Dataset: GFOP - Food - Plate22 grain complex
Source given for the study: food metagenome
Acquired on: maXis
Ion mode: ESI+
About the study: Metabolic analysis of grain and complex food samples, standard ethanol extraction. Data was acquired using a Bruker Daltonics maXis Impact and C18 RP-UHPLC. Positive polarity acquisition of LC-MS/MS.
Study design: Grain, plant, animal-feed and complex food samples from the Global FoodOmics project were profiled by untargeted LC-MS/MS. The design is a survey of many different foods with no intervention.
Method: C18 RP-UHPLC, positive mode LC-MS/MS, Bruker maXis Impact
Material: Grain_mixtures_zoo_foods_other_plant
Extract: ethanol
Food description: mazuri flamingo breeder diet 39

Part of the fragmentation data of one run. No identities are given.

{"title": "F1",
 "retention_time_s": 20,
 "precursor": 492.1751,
 "mz_values": [102.055, 104.053, 133.032, 150.058, 151.061, 152.056],
 "intensity_values": [3, 24, 41, 100, 8, 8]}

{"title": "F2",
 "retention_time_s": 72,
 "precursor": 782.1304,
 "mz_values": [144.081, 145.085, 161.109, 622.028],
 "intensity_values": [100, 14, 24, 24]}

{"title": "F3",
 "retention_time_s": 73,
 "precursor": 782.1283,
 "mz_values": [144.080, 145.083, 161.109, 622.030, 623.027],
 "intensity_values": [100, 13, 19, 25, 4]}

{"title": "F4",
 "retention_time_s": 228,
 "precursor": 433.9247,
 "mz_values": [119.049, 147.044, 203.118, 204.102, 218.118, 221.128, 274.191, 275.176, 292.202],
 "intensity_values": [8, 100, 5, 68, 4, 7, 4, 20, 40]}

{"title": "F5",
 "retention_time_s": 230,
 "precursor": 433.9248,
 "mz_values": [147.044, 204.102, 271.060, 272.064, 275.176, 292.202],
 "intensity_values": [18, 11, 100, 17, 3, 7]}

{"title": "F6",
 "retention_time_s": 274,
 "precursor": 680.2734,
 "mz_values": [177.055, 248.127, 337.107, 460.175, 460.677, 461.178, 461.676, 463.183, 515.168],
 "intensity_values": [8, 3, 3, 100, 57, 18, 4, 6, 5]}

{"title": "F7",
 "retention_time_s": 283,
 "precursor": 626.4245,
 "mz_values": [115.087, 185.127, 216.134, 227.176, 298.213, 329.220, 478.991, 513.341, 541.012, 559.018, 608.411, 609.417, 622.026, 623.031, 624.032, 626.424],
 "intensity_values": [4, 4, 8, 7, 7, 3, 4, 5, 6, 4, 4, 3, 4, 100, 26, 28]}

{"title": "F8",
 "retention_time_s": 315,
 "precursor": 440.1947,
 "mz_values": [117.034, 137.066, 145.029, 146.031, 147.039, 149.060, 163.037, 177.054, 178.058, 308.070, 309.066, 351.084, 352.082, 422.167],
 "intensity_values": [11, 4, 46, 6, 5, 13, 5, 100, 11, 29, 4, 16, 4, 5]}

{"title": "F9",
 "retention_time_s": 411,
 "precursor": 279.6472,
 "mz_values": [81.072, 86.098, 95.087, 104.107, 112.991, 118.918, 125.000, 131.002, 133.066, 136.928, 137.059, 139.033, 149.011, 154.942, 162.946, 172.951, 180.957, 184.074, 198.968, 210.967, 216.977, 228.979],
 "intensity_values": [9, 25, 11, 63, 15, 7, 29, 31, 16, 21, 26, 13, 15, 28, 18, 26, 30, 100, 24, 8, 25, 11]}

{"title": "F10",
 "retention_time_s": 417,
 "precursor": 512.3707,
 "mz_values": [60.083, 86.097, 104.107, 105.111, 124.999, 181.025, 184.074, 185.077, 338.275, 512.370],
 "intensity_values": [4, 10, 92, 9, 28, 7, 100, 9, 4, 94]}

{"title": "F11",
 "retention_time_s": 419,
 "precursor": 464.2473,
 "mz_values": [104.051, 133.031, 212.111, 246.110, 247.118, 258.116, 259.129, 292.119, 294.118, 295.114, 313.278, 340.121, 341.126, 342.121, 396.183, 397.188, 408.181],
 "intensity_values": [5, 14, 5, 20, 4, 8, 4, 5, 19, 4, 4, 100, 22, 6, 14, 4, 4]}

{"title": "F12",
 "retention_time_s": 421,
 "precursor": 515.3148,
 "mz_values": [86.097, 104.107, 146.982, 184.074, 313.275, 459.249, 460.253, 478.330],
 "intensity_values": [4, 30, 15, 5, 21, 100, 14, 6]}

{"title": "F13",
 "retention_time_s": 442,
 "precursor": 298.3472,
 "mz_values": [158.191, 184.204, 186.223, 298.347],
 "intensity_values": [13, 3, 16, 100]}

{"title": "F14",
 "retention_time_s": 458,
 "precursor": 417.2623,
 "mz_values": [184.070, 191.072, 203.072, 204.075, 217.085, 218.088, 219.101, 221.081, 222.082, 223.096, 229.124, 235.097, 257.118, 258.119, 273.151, 275.127, 276.130, 291.157, 293.097, 293.139, 294.142, 295.148],
 "intensity_values": [3, 4, 22, 6, 20, 4, 5, 23, 5, 5, 3, 14, 18, 4, 3, 33, 5, 8, 4, 100, 22, 4]}

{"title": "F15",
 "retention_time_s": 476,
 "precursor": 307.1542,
 "mz_values": [139.037, 155.031, 167.033, 168.037, 223.098, 289.146],
 "intensity_values": [10, 6, 100, 9, 14, 4]}

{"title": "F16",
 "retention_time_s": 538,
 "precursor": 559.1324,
 "mz_values": [216.136, 223.064, 224.068, 225.044, 287.004, 300.065, 301.059, 355.064, 356.071, 357.067, 361.026, 557.250, 557.381, 559.132],
 "intensity_values": [9, 12, 6, 8, 8, 8, 15, 10, 7, 9, 6, 8, 7, 100]}

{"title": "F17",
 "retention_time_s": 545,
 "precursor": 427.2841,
 "mz_values": [177.017, 195.029, 229.087, 247.096, 248.101, 301.142, 303.162, 304.161, 365.197, 425.216],
 "intensity_values": [20, 14, 13, 100, 15, 9, 22, 5, 3, 9]}

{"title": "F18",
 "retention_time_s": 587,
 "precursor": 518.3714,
 "mz_values": [188.107, 201.116, 202.118, 216.138, 217.142, 249.067, 305.131, 361.192, 362.198, 417.255, 418.258, 473.319, 474.321],
 "intensity_values": [3, 20, 4, 25, 7, 6, 25, 100, 24, 43, 19, 25, 7]}

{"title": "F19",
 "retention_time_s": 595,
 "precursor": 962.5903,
 "mz_values": [337.272, 681.347, 682.351, 683.357, 684.361, 799.531, 962.590],
 "intensity_values": [1, 8, 3, 5, 2, 1, 100]}

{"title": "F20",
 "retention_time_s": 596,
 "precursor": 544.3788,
 "mz_values": [188.107, 201.114, 202.117, 216.138, 217.143],
 "intensity_values": [5, 65, 8, 100, 15]}

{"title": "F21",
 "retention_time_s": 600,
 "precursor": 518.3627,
 "mz_values": [188.107, 189.115, 201.116, 216.138, 217.125, 217.139, 218.117, 219.126, 234.148, 235.154],
 "intensity_values": [38, 7, 8, 100, 15, 19, 21, 6, 82, 15]}

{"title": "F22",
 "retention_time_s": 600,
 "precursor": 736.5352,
 "mz_values": [184.072, 306.279, 308.286, 592.501, 733.559, 736.533],
 "intensity_values": [7, 5, 2, 2, 3, 100]}

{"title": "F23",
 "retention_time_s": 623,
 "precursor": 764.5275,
 "mz_values": [103.076, 175.136, 184.074, 185.077, 191.128, 215.145, 409.267, 409.770, 438.284, 467.307, 467.809, 496.330, 496.834, 525.368, 575.509, 612.409, 621.494, 623.501, 679.471, 761.585, 762.518, 764.525],
 "intensity_values": [4, 8, 48, 6, 5, 4, 5, 5, 5, 11, 5, 7, 8, 6, 5, 5, 8, 5, 4, 5, 7, 100]}

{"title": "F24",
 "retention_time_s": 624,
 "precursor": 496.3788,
 "mz_values": [188.107, 189.110, 216.138, 217.140, 218.118, 219.123, 234.149, 235.152],
 "intensity_values": [49, 7, 100, 16, 23, 6, 100, 16]}

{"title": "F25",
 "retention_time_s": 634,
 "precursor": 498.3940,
 "mz_values": [173.084, 188.106, 201.115, 202.117, 216.138, 217.142, 234.147, 482.365],
 "intensity_values": [5, 7, 90, 12, 100, 17, 4, 5]}

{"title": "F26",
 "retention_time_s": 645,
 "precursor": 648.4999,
 "mz_values": [202.124, 217.145, 336.160, 337.166, 349.165, 350.170, 351.181, 352.190, 362.177, 364.189, 366.206, 404.221, 570.432, 614.462, 615.465, 616.472, 617.470, 630.485, 631.493, 632.482, 633.468, 648.504],
 "intensity_values": [22, 9, 16, 7, 38, 16, 24, 10, 19, 26, 9, 13, 8, 22, 65, 29, 11, 100, 79, 12, 9, 7]}

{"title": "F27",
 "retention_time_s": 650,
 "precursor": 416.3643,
 "mz_values": [123.080, 150.067, 151.075, 152.080, 177.090, 191.106, 416.365],
 "intensity_values": [3, 19, 100, 15, 4, 18, 22]}

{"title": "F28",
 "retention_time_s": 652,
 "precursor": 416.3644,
 "mz_values": [122.073, 150.068, 151.075, 152.080, 177.091, 191.107, 416.364],
 "intensity_values": [3, 21, 100, 16, 5, 17, 19]}

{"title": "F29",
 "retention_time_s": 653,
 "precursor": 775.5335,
 "mz_values": [117.090, 184.074, 186.119, 380.249, 389.256, 409.266, 438.281, 438.800, 447.292, 467.314, 467.808, 496.331, 496.832, 497.316, 525.351, 525.861, 554.369, 554.875, 563.368, 583.390, 612.416, 775.533],
 "intensity_values": [19, 37, 9, 14, 9, 25, 17, 10, 14, 22, 10, 14, 11, 10, 24, 8, 15, 10, 9, 12, 11, 100]}

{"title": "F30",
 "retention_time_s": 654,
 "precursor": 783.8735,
 "mz_values": [117.090, 137.105, 175.133, 184.072, 186.126, 351.728, 409.268, 437.282, 438.286, 438.788, 447.291, 467.306, 525.349, 554.371, 563.370, 583.394, 621.415, 679.469, 737.507, 780.584, 781.569, 783.872],
 "intensity_values": [5, 3, 5, 25, 4, 4, 4, 4, 6, 5, 7, 6, 7, 5, 4, 5, 6, 6, 3, 7, 4, 100]}

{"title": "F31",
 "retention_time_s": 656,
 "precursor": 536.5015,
 "mz_values": [94.066, 250.250, 262.253, 263.253, 264.266, 280.262, 281.268, 282.282, 318.796, 354.811, 363.174, 518.495],
 "intensity_values": [4, 11, 100, 24, 4, 25, 5, 17, 3, 3, 4, 5]}

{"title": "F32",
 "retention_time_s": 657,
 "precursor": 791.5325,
 "mz_values": [87.044, 184.070, 339.295, 491.301, 511.287, 535.286, 536.292, 615.491, 616.491, 679.473, 789.536, 789.586, 791.529],
 "intensity_values": [2, 5, 3, 2, 4, 9, 3, 3, 3, 3, 2, 2, 100]}

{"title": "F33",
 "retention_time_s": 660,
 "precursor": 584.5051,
 "mz_values": [109.102, 123.119, 153.127, 261.224, 264.272, 300.295, 301.218, 304.265, 305.264, 306.278, 307.281, 322.266, 324.291, 558.022, 564.533, 565.559, 584.498],
 "intensity_values": [5, 5, 5, 6, 5, 8, 5, 58, 23, 100, 20, 7, 22, 6, 5, 7, 11]}

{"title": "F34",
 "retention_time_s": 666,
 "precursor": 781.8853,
 "mz_values": [117.092, 175.132, 184.073, 337.273, 341.300, 380.242, 389.259, 409.253, 438.292, 438.789, 447.291, 467.314, 467.811, 496.330, 505.336, 525.356, 554.369, 583.397, 621.412, 679.465, 778.551, 779.520],
 "intensity_values": [24, 32, 100, 46, 28, 30, 23, 21, 28, 21, 20, 42, 21, 27, 26, 52, 21, 20, 24, 26, 46, 24]}

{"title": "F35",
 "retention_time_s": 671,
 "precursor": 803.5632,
 "mz_values": [184.071, 337.274, 339.295, 521.309, 522.321, 523.327, 524.326, 637.479, 638.484, 800.537, 801.521, 801.576, 803.565],
 "intensity_values": [9, 2, 2, 8, 4, 12, 4, 4, 2, 2, 2, 2, 100]}

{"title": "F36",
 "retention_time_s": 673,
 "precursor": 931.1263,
 "mz_values": [157.123, 475.280, 533.331, 591.374, 599.499, 601.520, 649.409, 707.455, 765.502, 823.577, 877.727, 881.580, 927.591, 929.128, 931.116],
 "intensity_values": [3, 3, 6, 4, 3, 3, 5, 4, 4, 3, 3, 3, 3, 3, 100]}

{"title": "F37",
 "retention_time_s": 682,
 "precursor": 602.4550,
 "mz_values": [306.279, 321.137, 322.142, 323.150, 324.323, 341.352, 342.353, 348.321, 365.352, 446.276, 474.291, 516.342, 517.348, 572.413, 587.434, 600.456, 602.455],
 "intensity_values": [12, 12, 10, 4, 8, 19, 4, 4, 25, 6, 5, 9, 4, 4, 8, 5, 100]}

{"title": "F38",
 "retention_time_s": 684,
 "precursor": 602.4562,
 "mz_values": [321.135, 322.145, 323.152, 334.138, 341.353, 365.348, 366.349, 391.209, 433.261, 461.289, 474.299, 516.346, 517.351, 544.380, 574.461, 587.430, 599.519, 602.457],
 "intensity_values": [13, 8, 11, 5, 8, 6, 4, 5, 6, 4, 7, 10, 6, 4, 6, 5, 7, 100]}

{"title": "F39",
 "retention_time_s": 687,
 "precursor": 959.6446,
 "mz_values": [157.122, 206.135, 591.379, 765.493, 957.176, 957.653, 959.636],
 "intensity_values": [6, 7, 8, 6, 6, 7, 100]}

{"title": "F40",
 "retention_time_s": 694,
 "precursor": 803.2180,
 "mz_values": [117.092, 380.754, 438.288, 438.793, 447.287, 467.312, 467.816, 496.332, 525.351, 525.855, 554.879, 563.376, 583.384, 612.423, 639.497, 679.464, 795.540, 800.635, 801.523, 801.593, 801.649, 803.221],
 "intensity_values": [4, 4, 6, 4, 4, 5, 5, 6, 7, 3, 6, 4, 6, 3, 6, 4, 3, 3, 3, 4, 4, 100]}

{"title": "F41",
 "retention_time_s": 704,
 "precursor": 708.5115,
 "mz_values": [431.269, 439.204, 440.211, 495.266, 496.270, 551.328, 552.331, 553.332, 607.390, 608.394, 609.403, 663.452, 664.455, 665.456, 708.510],
 "intensity_values": [10, 14, 5, 62, 20, 88, 36, 9, 100, 45, 7, 83, 47, 12, 4]}

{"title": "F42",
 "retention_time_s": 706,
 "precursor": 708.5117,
 "mz_values": [439.204, 440.208, 495.266, 496.269, 497.270, 551.328, 552.332, 553.333, 607.391, 608.395, 609.398, 663.453, 664.456, 665.459],
 "intensity_values": [13, 4, 72, 22, 4, 95, 37, 7, 100, 47, 10, 84, 43, 10]}

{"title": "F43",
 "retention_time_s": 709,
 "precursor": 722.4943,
 "mz_values": [439.205, 495.265, 496.270, 551.328, 552.334, 607.391, 608.394, 663.455, 664.458, 685.436, 686.436],
 "intensity_values": [4, 20, 8, 23, 7, 19, 8, 14, 7, 100, 28]}

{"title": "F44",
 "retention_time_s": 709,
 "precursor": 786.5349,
 "mz_values": [105.069, 122.096, 123.096, 124.087, 125.080, 127.088, 128.107, 177.116, 495.263, 551.323, 552.333, 607.390, 608.396, 645.490, 663.454, 664.459, 783.519],
 "intensity_values": [8, 7, 5, 100, 11, 7, 4, 5, 11, 20, 5, 18, 14, 5, 14, 6, 5]}

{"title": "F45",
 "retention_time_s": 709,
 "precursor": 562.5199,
 "mz_values": [282.278, 283.282, 306.280, 307.282, 324.295, 325.289, 541.468, 559.489, 560.495],
 "intensity_values": [16, 8, 100, 27, 20, 5, 5, 33, 9]}

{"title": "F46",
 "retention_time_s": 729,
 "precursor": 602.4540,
 "mz_values": [204.101, 205.104, 323.154, 336.162, 348.160, 349.164, 355.144, 362.174, 378.211, 391.215, 404.223, 432.248, 433.258, 446.271, 474.299, 475.302, 502.328, 503.337, 516.348, 544.371, 572.408, 602.457],
 "intensity_values": [19, 4, 6, 3, 8, 4, 6, 4, 3, 4, 4, 3, 3, 4, 5, 3, 3, 3, 8, 3, 6, 100]}

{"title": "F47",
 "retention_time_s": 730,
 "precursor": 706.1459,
 "mz_values": [438.283, 495.274, 551.331, 607.405, 663.449, 704.458, 706.147],
 "intensity_values": [7, 11, 12, 9, 12, 7, 100]}

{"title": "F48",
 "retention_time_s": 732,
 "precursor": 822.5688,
 "mz_values": [99.080, 380.244, 409.264, 447.298, 467.311, 467.815, 496.330, 496.831, 525.361, 525.841, 554.370, 583.899, 737.503, 820.590, 822.569],
 "intensity_values": [2, 3, 3, 4, 5, 4, 6, 3, 3, 2, 4, 2, 3, 2, 100]}

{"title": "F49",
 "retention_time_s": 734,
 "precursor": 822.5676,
 "mz_values": [117.090, 233.176, 247.830, 264.270, 302.214, 380.242, 409.270, 409.765, 429.286, 438.291, 447.286, 467.302, 496.334, 505.335, 525.352, 525.860, 554.368, 583.387, 611.915, 737.507, 795.547, 822.567],
 "intensity_values": [2, 2, 2, 2, 2, 3, 7, 3, 2, 5, 2, 6, 5, 3, 4, 3, 3, 2, 3, 2, 2, 100]}

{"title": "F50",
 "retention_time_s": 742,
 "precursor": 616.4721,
 "mz_values": [149.095, 165.091, 204.099, 216.138, 336.160, 337.164, 348.162, 362.178, 363.182, 369.156, 405.226, 418.236, 427.353, 437.221, 460.288, 488.316, 516.348, 530.363, 586.423, 601.458, 604.471, 616.473],
 "intensity_values": [11, 4, 8, 12, 3, 14, 4, 11, 3, 4, 3, 6, 4, 3, 7, 5, 3, 7, 3, 3, 3, 100]}

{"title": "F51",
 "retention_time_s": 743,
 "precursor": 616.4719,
 "mz_values": [149.096, 165.088, 204.102, 216.137, 336.158, 337.168, 338.177, 348.159, 362.174, 369.157, 390.209, 405.231, 418.238, 427.358, 447.280, 460.282, 488.317, 516.347, 517.353, 530.360, 586.427, 616.473],
 "intensity_values": [8, 4, 17, 3, 3, 12, 5, 3, 9, 6, 3, 4, 6, 5, 3, 4, 5, 2, 2, 6, 4, 100]}

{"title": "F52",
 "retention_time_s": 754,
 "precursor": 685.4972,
 "mz_values": [90.978, 617.513, 618.511, 619.524, 682.560, 683.464],
 "intensity_values": [8, 100, 56, 12, 8, 5]}

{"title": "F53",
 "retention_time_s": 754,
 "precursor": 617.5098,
 "mz_values": [216.137, 540.006, 558.013, 604.463, 617.510],
 "intensity_values": [17, 30, 12, 12, 100]}

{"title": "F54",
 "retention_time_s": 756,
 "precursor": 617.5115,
 "mz_values": [201.107, 216.140, 477.982, 540.007, 558.020, 617.508],
 "intensity_values": [15, 25, 19, 34, 44, 100]}

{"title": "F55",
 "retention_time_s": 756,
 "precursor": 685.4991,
 "mz_values": [90.980, 617.511, 618.519, 619.512],
 "intensity_values": [5, 100, 32, 9]}

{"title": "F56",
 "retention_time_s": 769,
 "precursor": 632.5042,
 "mz_values": [151.077, 191.102, 202.123, 216.139, 217.146, 349.178, 367.212, 415.357, 616.471, 617.475, 618.477, 630.475, 632.501],
 "intensity_values": [6, 4, 14, 9, 8, 7, 3, 3, 37, 16, 7, 4, 100]}

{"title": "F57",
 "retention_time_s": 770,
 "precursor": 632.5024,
 "mz_values": [151.077, 152.080, 202.121, 205.121, 216.138, 217.147, 349.182, 350.175, 366.204, 367.209, 415.361, 588.437, 616.473, 617.474, 618.481, 632.503],
 "intensity_values": [9, 3, 10, 3, 7, 4, 4, 3, 9, 4, 4, 3, 45, 18, 6, 100]}

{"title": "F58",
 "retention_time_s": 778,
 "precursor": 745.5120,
 "mz_values": [467.317, 467.813, 678.594, 745.509],
 "intensity_values": [15, 16, 13, 100]}

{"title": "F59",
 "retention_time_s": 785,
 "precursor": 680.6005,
 "mz_values": [677.404, 677.478, 680.596],
 "intensity_values": [5, 5, 100]}
